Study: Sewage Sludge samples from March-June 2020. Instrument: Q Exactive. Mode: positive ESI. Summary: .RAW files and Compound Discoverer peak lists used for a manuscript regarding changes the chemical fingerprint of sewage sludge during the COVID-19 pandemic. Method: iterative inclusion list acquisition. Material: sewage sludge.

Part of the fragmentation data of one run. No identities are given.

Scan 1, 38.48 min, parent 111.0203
strong (>30%): 97.0099 88.0047
medium (5-30%): 106.0150 69.0706 111.0207

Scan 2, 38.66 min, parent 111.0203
strong (>30%): 97.0098 88.0047
medium (5-30%): 106.0150 111.0207 78.9949
weak (<5%): 69.0706

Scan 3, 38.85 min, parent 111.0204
strong (>30%): 97.0099 88.0047
medium (5-30%): 106.0150 111.0207 78.9949

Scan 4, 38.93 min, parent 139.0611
strong (>30%): 116.9719 139.0611 69.0455
medium (5-30%): 115.9642 57.9357 111.0667
weak (<5%): 98.9617

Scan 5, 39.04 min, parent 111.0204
strong (>30%): 97.0099 88.0047
medium (5-30%): 106.0150 111.0208 69.0706 78.9948

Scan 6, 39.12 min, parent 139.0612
strong (>30%): 116.9720 139.0612 69.0455
medium (5-30%): 115.9641 57.9356 111.0667
weak (<5%): 98.9617 112.0507

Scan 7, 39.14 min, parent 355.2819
strong (>30%): 355.2817
medium (5-30%): 57.0707 324.3250 81.0704 170.1668 241.2710 92.0013 255.8049 245.2264

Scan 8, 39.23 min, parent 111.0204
strong (>30%): 97.0099 88.0047
medium (5-30%): 106.0150
weak (<5%): 111.0206

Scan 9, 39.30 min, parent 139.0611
strong (>30%): 116.9720 139.0612 69.0455
medium (5-30%): 115.9641 57.9356 111.0668
weak (<5%): 112.0508

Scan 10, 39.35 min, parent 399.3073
strong (>30%): 399.3078 296.2941
medium (5-30%): 57.0707
weak (<5%): 71.0863 310.2812 55.0552 170.1629 249.3047 67.9984 234.9999 74.9791

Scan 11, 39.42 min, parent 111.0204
strong (>30%): 97.0098 88.0047
medium (5-30%): 106.0150
weak (<5%): 111.0208

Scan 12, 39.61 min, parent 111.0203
strong (>30%): 97.0099 88.0047
medium (5-30%): 106.0150
weak (<5%): 111.0207 69.0707

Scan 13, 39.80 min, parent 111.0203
strong (>30%): 97.0098 88.0047
medium (5-30%): 106.0150 69.0706
weak (<5%): 111.0209

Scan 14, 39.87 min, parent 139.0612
strong (>30%): 116.9720 139.0612 69.0455
medium (5-30%): 115.9641 57.9357 111.0666
weak (<5%): 112.0508

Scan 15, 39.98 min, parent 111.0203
strong (>30%): 97.0099 88.0047
medium (5-30%): 106.0150 111.0207 69.0706

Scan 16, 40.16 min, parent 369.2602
strong (>30%): 369.2596 324.3253
medium (5-30%): 170.1691 57.0709
weak (<5%): 71.0863

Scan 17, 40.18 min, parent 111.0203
strong (>30%): 97.0098 88.0047
medium (5-30%): 106.0150
weak (<5%): 111.0207

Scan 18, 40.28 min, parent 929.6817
strong (>30%): 483.3438 469.3284
medium (5-30%): 92.0129 170.1703 375.9076
weak (<5%): 80.0811

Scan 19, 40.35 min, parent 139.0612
strong (>30%): 116.9720 139.0612 69.0455
medium (5-30%): 57.9357 115.9642 111.0668
weak (<5%): 98.9617

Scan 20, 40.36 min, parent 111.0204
strong (>30%): 97.0099 88.0047
medium (5-30%): 106.0150
weak (<5%): 111.0208

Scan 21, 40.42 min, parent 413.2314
strong (>30%): 413.2313
medium (5-30%): 301.1069 242.0938 329.1718 188.9831 400.4113 170.1761 170.1101 127.1479 100.0897
weak (<5%): 102.9596

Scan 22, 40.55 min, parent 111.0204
strong (>30%): 97.0099 88.0047
medium (5-30%): 106.0150 111.0210

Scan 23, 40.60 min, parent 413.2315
strong (>30%): 233.0803 413.2306 289.1440 195.0283
medium (5-30%): 301.1063 242.0941 69.0708 287.1270 188.9822 381.3318 92.0110 100.8867 127.1329 104.9302

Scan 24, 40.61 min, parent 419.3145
strong (>30%): 71.0862 149.0231 57.0708 85.1016
medium (5-30%): 75.9930 214.2365 57.0221

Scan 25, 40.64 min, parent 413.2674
strong (>30%): 233.0803 289.1424 195.0285
medium (5-30%): 301.1067 242.0956 287.1273 69.0707
weak (<5%): 170.1793 74.0570 285.3257

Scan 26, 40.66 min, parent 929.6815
strong (>30%): 483.3430 469.3285
medium (5-30%): 680.6971 170.1068 515.9037 235.1456
weak (<5%): 122.1161 222.1137 118.9648

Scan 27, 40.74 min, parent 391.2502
strong (>30%): 148.9901 149.0231 167.0005 71.0862
medium (5-30%): 57.0707 130.9796 88.9695 167.0338

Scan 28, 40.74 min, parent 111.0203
strong (>30%): 97.0099 88.0047
medium (5-30%): 106.0150 111.0206

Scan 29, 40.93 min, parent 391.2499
strong (>30%): 148.9901 149.0231 167.0006 71.0863 57.0708
medium (5-30%): 130.9797 88.9695 167.0337 85.0653
weak (<5%): 85.1018

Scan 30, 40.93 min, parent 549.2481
strong (>30%): 549.2482
medium (5-30%): 521.2523 421.2382 493.2574 433.2017 461.1962 420.2320 447.2167
weak (<5%): 61.0275 405.2117 448.2196 170.1699 92.0110 74.9322

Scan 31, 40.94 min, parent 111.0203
strong (>30%): 97.0098 88.0047
medium (5-30%): 106.0150 111.0207
weak (<5%): 78.9949

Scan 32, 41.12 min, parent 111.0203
strong (>30%): 97.0098 88.0047
medium (5-30%): 106.0150 111.0207

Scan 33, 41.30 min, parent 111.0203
strong (>30%): 97.0098 88.0047
medium (5-30%): 106.0149 111.0207

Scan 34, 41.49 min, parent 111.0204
strong (>30%): 97.0099 88.0047
medium (5-30%): 106.0150 111.0209
weak (<5%): 78.9949 69.0706

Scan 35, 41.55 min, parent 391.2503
strong (>30%): 149.0230 148.9901 167.0004
medium (5-30%): 71.0862 57.0707 167.0341 130.9797 88.9695
weak (<5%): 85.1018

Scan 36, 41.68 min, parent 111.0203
strong (>30%): 97.0099 88.0047
medium (5-30%): 106.0151
weak (<5%): 111.0208

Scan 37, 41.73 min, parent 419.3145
strong (>30%): 71.0863 149.0230 57.0707 85.1018
medium (5-30%): 92.0113
weak (<5%): 170.1797

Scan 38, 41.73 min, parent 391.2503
strong (>30%): 149.0230 148.9902 167.0008
medium (5-30%): 57.0708 71.0863 167.0337 130.9798 89.0601

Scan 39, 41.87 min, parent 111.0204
strong (>30%): 97.0099 88.0047
medium (5-30%): 106.0150 111.0207
weak (<5%): 78.9949

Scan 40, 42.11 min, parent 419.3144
strong (>30%): 71.0863 149.0231 57.0708 85.1017
medium (5-30%): 113.0965 127.1481

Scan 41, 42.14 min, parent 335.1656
strong (>30%): 335.1660
medium (5-30%): 333.1506 149.0230 331.1336 283.1137 92.0139
weak (<5%): 255.0661 329.1215 281.0975 92.0087 72.9380 215.0524 237.0569 304.0526

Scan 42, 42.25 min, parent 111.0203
strong (>30%): 97.0099 88.0047
medium (5-30%): 106.0150 111.0206 69.0706
weak (<5%): 78.9949

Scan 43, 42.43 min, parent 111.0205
strong (>30%): 97.0099 88.0047
medium (5-30%): 106.0150 111.0207
weak (<5%): 78.9949 69.0707

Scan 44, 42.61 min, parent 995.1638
strong (>30%): 995.1644
medium (5-30%): 92.0132 170.1663 645.8774 853.0527 82.0703 318.7213 132.1560
weak (<5%): 85.0407

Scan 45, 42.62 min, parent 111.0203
strong (>30%): 97.0098 88.0047
medium (5-30%): 106.0150 111.0206
weak (<5%): 69.0707 78.9948

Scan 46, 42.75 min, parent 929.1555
strong (>30%): 483.3429 469.3286
medium (5-30%): 89.0601 680.6848 691.0090 170.1124 509.6956 599.4980 434.4185 797.4642 441.4952 573.1819

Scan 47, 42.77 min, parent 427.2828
strong (>30%): 247.0962 195.0281 303.1592
medium (5-30%): 301.1422 170.1728 229.0850 302.2907 71.9120

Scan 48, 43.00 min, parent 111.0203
strong (>30%): 97.0099 88.0047
medium (5-30%): 106.0152 111.0207
weak (<5%): 78.9949

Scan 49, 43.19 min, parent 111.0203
strong (>30%): 97.0099 88.0047
medium (5-30%): 106.0150
weak (<5%): 111.0209

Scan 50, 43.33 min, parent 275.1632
strong (>30%): 219.1011 181.0492
medium (5-30%): 163.0387 275.1639 170.0988
weak (<5%): 213.0080 158.1266 251.8894 128.8560

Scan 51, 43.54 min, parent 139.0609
strong (>30%): 116.9719 139.0610 69.0454
medium (5-30%): 57.9356 115.9642 111.0664

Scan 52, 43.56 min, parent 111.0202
strong (>30%): 97.0099 88.0047
medium (5-30%): 106.0150 111.0210

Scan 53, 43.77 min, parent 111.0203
strong (>30%): 97.0098 88.0047
medium (5-30%): 106.0150 111.0205

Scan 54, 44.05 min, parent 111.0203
strong (>30%): 97.0098 88.0047
medium (5-30%): 106.0150 111.0207 78.9949

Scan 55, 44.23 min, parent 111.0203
strong (>30%): 97.0099 88.0047
medium (5-30%): 106.0151 111.0207

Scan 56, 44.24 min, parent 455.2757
strong (>30%): 89.0602 329.1720 388.9179 57.0706 445.6698 143.8189 59.9900 79.9244 60.9463

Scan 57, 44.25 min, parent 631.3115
strong (>30%): 631.3116 225.0910
medium (5-30%): 83.0108 194.1277 285.1116 179.1040 92.0136 165.0887 339.1609 348.3573 62.9584
weak (<5%): 92.0086

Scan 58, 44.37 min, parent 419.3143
strong (>30%): 71.0863 149.0230 57.0708 85.1017
weak (<5%): 170.1650

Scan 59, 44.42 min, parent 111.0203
strong (>30%): 97.0099 88.0047
medium (5-30%): 106.0150 111.0209

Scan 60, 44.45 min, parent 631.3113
strong (>30%): 631.3112 225.0917
medium (5-30%): 83.0110 194.1276 92.0145 285.1150 488.2725 252.0208
